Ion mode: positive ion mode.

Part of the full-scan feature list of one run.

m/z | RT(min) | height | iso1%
607.574 | 17.72 | 9.0e1 | -
621.588 | 17.72 | 9.1e1 | -
265.957 | 17.72 | 8.9e1 | -
580.560 | 17.73 | 1.2e2 | -
552.536 | 17.73 | 1.0e2 | -
582.573 | 17.73 | 9.4e1 | -
608.591 | 17.74 | 1.3e2 | -
596.584 | 17.74 | 1.2e2 | -
660.620 | 17.74 | 1.1e2 | -
540.528 | 17.74 | 9.5e1 | -
562.514 | 17.74 | 9.5e1 | -
602.539 | 17.74 | 9.3e1 | -
568.564 | 17.75 | 1.1e2 | -
664.648 | 17.76 | 1.0e2 | -
630.576 | 17.76 | 9.3e1 | -
678.669 | 17.76 | 9.1e1 | -
650.631 | 17.77 | 1.3e2 | -
624.619 | 17.77 | 1.2e2 | -
646.602 | 17.77 | 1.1e2 | -
550.517 | 17.77 | 1.0e2 | 55
658.606 | 17.77 | 9.9e1 | -
616.560 | 17.77 | 9.4e1 | -
566.547 | 17.77 | 1.2e2 | -
593.557 | 17.77 | 9.5e1 | -
636.623 | 17.78 | 1.3e2 | -
144.977 | 17.79 | 2.9e2 | -
662.636 | 17.79 | 1.0e2 | -
146.977 | 17.80 | 1.6e2 | -
103.953 | 17.80 | 9.1e1 | -
490.803 | 17.81 | 6.2e2 | 29
453.770 | 17.81 | 4.7e2 | -
486.810 | 17.81 | 2.1e2 | 39
184.978 | 17.82 | 3.1e2 | -
182.963 | 17.82 | 2.7e2 | -
151.946 | 17.82 | 2.5e2 | -
303.876 | 17.82 | 1.9e2 | -
153.949 | 17.82 | 1.8e2 | -
243.880 | 17.83 | 1.3e2 | -
140.991 | 17.83 | 1.1e2 | -
111.013 | 17.83 | 5.9e2 | -
270.883 | 17.83 | 1.3e2 | -
128.948 | 17.84 | 2.2e2 | -
158.954 | 17.85 | 4.5e2 | -
241.876 | 17.87 | 4.5e2 | 27
131.928 | 17.88 | 1.4e2 | -
199.971 | 17.90 | 2.2e2 | -
275.880 | 17.90 | 1.6e2 | -
182.976 | 17.92 | 1.8e2 | -
110.014 | 17.93 | 2.2e2 | -
111.976 | 17.93 | 1.1e2 | -
234.941 | 17.98 | 1.6e2 | -
130.962 | 17.99 | 2.6e2 | -
193.915 | 17.99 | 1.4e2 | -
154.985 | 18.00 | 1.6e2 | -
113.957 | 18.02 | 5.9e2 | -
258.881 | 18.10 | 1.2e2 | -
246.856 | 18.11 | 9.0e1 | -
141.952 | 18.12 | 5.6e2 | -
258.876 | 18.14 | 1.1e2 | -
246.858 | 18.18 | 9.2e1 | -
